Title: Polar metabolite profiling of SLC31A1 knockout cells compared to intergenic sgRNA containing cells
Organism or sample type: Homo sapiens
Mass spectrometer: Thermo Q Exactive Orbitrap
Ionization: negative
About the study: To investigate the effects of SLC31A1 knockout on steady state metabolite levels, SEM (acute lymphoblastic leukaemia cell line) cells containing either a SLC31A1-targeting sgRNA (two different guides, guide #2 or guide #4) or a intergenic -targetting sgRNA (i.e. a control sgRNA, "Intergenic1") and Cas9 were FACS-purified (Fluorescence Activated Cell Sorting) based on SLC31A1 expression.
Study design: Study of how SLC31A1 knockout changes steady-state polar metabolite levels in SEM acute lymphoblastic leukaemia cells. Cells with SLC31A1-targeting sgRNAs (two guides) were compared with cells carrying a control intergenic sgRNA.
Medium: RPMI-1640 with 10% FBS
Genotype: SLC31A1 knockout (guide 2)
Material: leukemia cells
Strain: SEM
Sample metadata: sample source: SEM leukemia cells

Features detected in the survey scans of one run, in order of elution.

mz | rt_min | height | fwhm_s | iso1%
307.031 | 13.02 | 5.2e5 | 21 | -
543.950 | 13.02 | 5.0e5 | 14 | 29
201.040 | 13.02 | 3.6e5 | 12 | -
233.030 | 13.02 | 3.2e5 | 20 | -
197.958 | 13.02 | 1.5e5 | 21 | -
198.018 | 13.02 | 1.1e5 | 8 | -
154.004 | 13.04 | 2.5e5 | 9 | -
295.031 | 13.06 | 3.7e5 | 15 | 13
75.009 | 13.06 | 2.2e5 | 106 | -
512.955 | 13.06 | 1.0e5 | 18 | -
442.017 | 13.06 | 9.4e4 | 14 | -
112.988 | 13.08 | 1.1e5 | 7 | -
565.935 | 13.08 | 9.3e4 | 11 | -
87.009 | 13.10 | 3.8e5 | 23 | -
209.009 | 13.10 | 1.8e5 | 15 | -
238.967 | 13.10 | 8.4e4 | 21 | -
391.052 | 13.14 | 3.1e5 | 17 | 17
309.046 | 13.14 | 2.0e5 | 27 | -
112.988 | 13.14 | 9.0e4 | 6 | -
170.994 | 13.14 | 8.6e4 | 14 | -
305.051 | 13.16 | 1.3e6 | 13 | 14
216.015 | 13.16 | 2.4e5 | 15 | -
265.020 | 13.16 | 1.4e5 | 15 | -
363.057 | 13.18 | 2.4e5 | 18 | -
236.020 | 13.24 | 8.3e5 | 12 | 12
381.031 | 13.24 | 4.5e5 | 14 | 13
115.999 | 13.24 | 9.4e4 | 32 | -
247.010 | 13.26 | 5.4e5 | 11 | 12
353.036 | 13.28 | 2.2e5 | 14 | -
329.052 | 13.28 | 1.3e5 | 14 | -
263.041 | 13.32 | 4.0e5 | 16 | 10
151.004 | 13.36 | 3.3e5 | 12 | -
313.998 | 13.36 | 3.0e5 | 12 | 18
125.024 | 13.36 | 3.0e5 | 16 | -
227.020 | 13.36 | 2.5e5 | 13 | -
203.020 | 13.36 | 2.3e5 | 13 | -
197.009 | 13.38 | 4.3e5 | 13 | 11
240.871 | 13.38 | 2.6e5 | 29 | -
234.872 | 13.38 | 1.3e5 | 34 | -
155.035 | 13.38 | 1.1e5 | 19 | -
240.054 | 13.38 | 1.1e5 | 11 | -
148.041 | 13.38 | 1.1e5 | 13 | -
217.036 | 13.40 | 2.5e5 | 19 | -
321.047 | 13.42 | 2.8e5 | 16 | -
331.031 | 13.42 | 1.5e5 | 69 | -
171.030 | 13.42 | 9.5e4 | 20 | -
242.873 | 13.42 | 8.7e4 | 30 | -
159.030 | 13.44 | 8.3e5 | 13 | 7
287.041 | 13.44 | 1.8e5 | 23 | -
315.036 | 13.44 | 1.7e5 | 29 | -
238.870 | 13.44 | 1.5e5 | 31 | -
255.015 | 13.44 | 1.4e5 | 17 | -
237.871 | 13.44 | 1.3e5 | 30 | -
243.015 | 13.44 | 1.3e5 | 25 | -
239.872 | 13.44 | 1.0e5 | 20 | -
231.015 | 13.46 | 7.3e5 | 13 | 10
261.025 | 13.46 | 6.6e5 | 14 | 10
198.004 | 13.46 | 6.0e5 | 66 | -
257.030 | 13.46 | 3.5e5 | 13 | 11
189.041 | 13.46 | 3.2e5 | 13 | -
215.020 | 13.46 | 1.7e5 | 14 | -
405.068 | 13.46 | 1.2e5 | 19 | -
138.968 | 13.48 | 2.4e5 | 32 | -
154.015 | 13.48 | 2.0e5 | 70 | -
298.914 | 13.48 | 1.0e5 | 279 | -
375.057 | 13.50 | 3.4e5 | 29 | -
169.014 | 13.52 | 2.3e5 | 16 | -
213.004 | 13.54 | 4.5e5 | 13 | 12
185.969 | 13.54 | 2.7e5 | 30 | -
393.068 | 13.54 | 1.1e5 | 16 | -
429.068 | 13.54 | 8.8e4 | 24 | -
258.921 | 13.56 | 3.0e5 | 282 | -
204.999 | 13.56 | 1.2e5 | 27 | -
247.010 | 13.58 | 6.0e5 | 12 | 8
199.007 | 13.60 | 9.3e4 | 97 | -
252.981 | 13.62 | 3.2e5 | 19 | 13
347.026 | 13.62 | 1.5e5 | 18 | -
286.912 | 13.66 | 1.1e5 | 25 | -
135.030 | 13.70 | 9.3e5 | 55 | -
277.020 | 13.70 | 1.9e5 | 42 | -
193.014 | 13.72 | 1.4e5 | 13 | -
297.026 | 13.72 | 9.0e4 | 59 | -
285.025 | 13.74 | 8.5e4 | 63 | -
145.098 | 13.76 | 1.5e5 | 18 | -
215.997 | 13.78 | 5.5e5 | 17 | 10
161.009 | 13.78 | 3.6e5 | 23 | -
367.052 | 13.80 | 6.8e5 | 25 | 14
153.113 | 13.82 | 3.4e5 | 20 | -
216.051 | 13.82 | 2.3e5 | 11 | -
189.041 | 13.82 | 2.0e5 | 14 | -
196.062 | 13.82 | 1.3e5 | 11 | -
301.020 | 13.82 | 1.2e5 | 24 | -
336.987 | 13.82 | 8.9e4 | 61 | -
342.045 | 13.84 | 6.7e5 | 12 | 13
110.025 | 13.84 | 4.3e5 | 11 | -
284.041 | 13.84 | 2.3e5 | 12 | -
424.036 | 13.84 | 2.2e5 | 9 | 21
502.013 | 13.84 | 1.7e5 | 11 | 21
172.062 | 13.84 | 1.1e5 | 8 | -
364.026 | 13.86 | 2.1e5 | 12 | -
361.042 | 13.86 | 1.6e5 | 61 | -
173.009 | 13.86 | 1.3e5 | 17 | -
271.009 | 13.86 | 9.9e4 | 15 | -
145.014 | 13.88 | 2.8e5 | 18 | -
334.990 | 13.88 | 2.3e5 | 75 | -
112.988 | 13.88 | 1.9e5 | 6 | -
327.078 | 13.88 | 8.7e4 | 24 | -
209.009 | 13.91 | 9.8e4 | 20 | -
220.025 | 13.95 | 3.1e5 | 14 | -
112.988 | 13.95 | 2.5e5 | 8 | -
319.031 | 13.97 | 3.0e5 | 16 | -
139.975 | 13.97 | 1.2e5 | 13 | -
222.982 | 13.99 | 8.9e4 | 128 | -
351.003 | 13.99 | 8.4e4 | 19 | -
170.997 | 14.03 | 3.9e5 | 85 | -
350.976 | 14.05 | 1.6e5 | 132 | -
157.014 | 14.05 | 1.3e5 | 16 | -
231.948 | 14.05 | 1.1e5 | 50 | -
370.944 | 14.09 | 1.3e5 | 75 | -
257.981 | 14.13 | 3.5e5 | 129 | -
208.935 | 14.13 | 3.1e5 | 96 | -
239.140 | 14.13 | 1.6e5 | 279 | -
283.962 | 14.15 | 3.6e5 | 97 | -
196.979 | 14.15 | 1.3e5 | 49 | 16
225.004 | 14.19 | 9.8e4 | 23 | -
284.462 | 14.21 | 9.7e4 | 67 | -
178.060 | 14.31 | 1.6e5 | 21 | -
174.962 | 14.31 | 1.4e5 | 78 | -
131.083 | 14.33 | 6.2e5 | 18 | 6
174.955 | 14.33 | 5.3e5 | 90 | -
234.922 | 14.33 | 2.3e5 | 92 | -
195.086 | 14.33 | 2.2e5 | 21 | -
313.931 | 14.33 | 1.7e5 | 75 | -
135.030 | 14.35 | 9.9e5 | 57 | -
292.891 | 14.35 | 7.5e5 | 96 | -
310.902 | 14.35 | 4.9e5 | 94 | -
235.079 | 14.35 | 9.6e4 | 22 | -
183.113 | 14.37 | 1.4e6 | 18 | -
173.958 | 14.37 | 7.8e5 | 92 | -
155.947 | 14.37 | 3.5e5 | 92 | -
233.924 | 14.37 | 3.4e5 | 90 | 13
138.093 | 14.37 | 2.7e5 | 18 | -
205.095 | 14.37 | 1.5e5 | 19 | -
235.954 | 14.37 | 1.0e5 | 82 | -
76.970 | 14.39 | 9.2e5 | 349 | -
156.944 | 14.39 | 2.6e5 | 93 | -
242.031 | 14.41 | 2.9e5 | 13 | 13
361.042 | 14.41 | 1.7e5 | 33 | -
293.891 | 14.41 | 1.6e5 | 92 | -
259.009 | 14.45 | 2.4e5 | 15 | 12
187.025 | 14.45 | 1.5e5 | 13 | -
294.888 | 14.45 | 1.1e5 | 96 | -
273.025 | 14.47 | 2.2e5 | 17 | 14
303.036 | 14.47 | 1.3e5 | 24 | -
212.020 | 14.47 | 9.9e4 | 12 | -
105.019 | 14.59 | 4.3e5 | 33 | -
193.014 | 14.59 | 1.7e5 | 12 | -
367.973 | 14.59 | 1.1e5 | 19 | -
134.961 | 14.61 | 9.4e4 | 148 | -
166.054 | 14.67 | 5.7e5 | 245 | -
311.902 | 14.69 | 1.0e5 | 96 | -
444.024 | 14.71 | 2.3e5 | 16 | 24
192.912 | 14.73 | 2.5e5 | 99 | -
213.999 | 14.73 | 1.7e5 | 12 | -
195.906 | 14.77 | 7.9e5 | 121 | 10
273.883 | 14.79 | 2.3e5 | 107 | -
272.883 | 14.81 | 1.2e6 | 113 | -
442.932 | 14.81 | 9.5e4 | 18 | -
350.861 | 14.83 | 2.5e5 | 91 | -
117.929 | 14.89 | 1.9e5 | 75 | -
274.880 | 14.89 | 1.3e5 | 146 | -
112.937 | 14.95 | 3.6e5 | 34 | -
196.903 | 14.95 | 2.4e5 | 83 | -
358.881 | 14.97 | 8.9e4 | 155 | -
149.009 | 14.99 | 1.2e5 | 14 | -
225.004 | 15.03 | 1.9e5 | 16 | -
194.940 | 15.05 | 1.3e5 | 153 | -
227.020 | 15.05 | 1.1e5 | 14 | -
271.009 | 15.11 | 1.4e5 | 16 | -
221.155 | 15.11 | 1.2e5 | 273 | -
286.912 | 15.15 | 2.0e5 | 92 | -
228.999 | 15.17 | 1.0e5 | 20 | -
210.932 | 15.19 | 1.4e5 | 96 | -
209.009 | 15.21 | 1.0e5 | 34 | -
288.909 | 15.29 | 9.4e4 | 88 | -
96.977 | 15.33 | 3.0e5 | 24 | -
170.997 | 15.39 | 4.0e5 | 165 | -
411.090 | 15.39 | 2.0e5 | 182 | -
403.052 | 15.41 | 8.5e4 | 22 | -
135.030 | 15.43 | 7.2e5 | 20 | -
381.988 | 15.51 | 4.4e5 | 13 | 15
396.866 | 15.51 | 1.6e5 | 31 | -
389.037 | 15.51 | 1.2e5 | 11 | -
229.977 | 15.51 | 1.0e5 | 46 | -
135.945 | 15.53 | 4.5e5 | 64 | -
105.019 | 15.53 | 4.3e5 | 57 | -
331.031 | 15.53 | 1.2e5 | 16 | -
125.024 | 15.53 | 9.9e4 | 14 | -
390.982 | 15.55 | 1.7e5 | 24 | -
254.884 | 15.55 | 1.4e5 | 31 | -
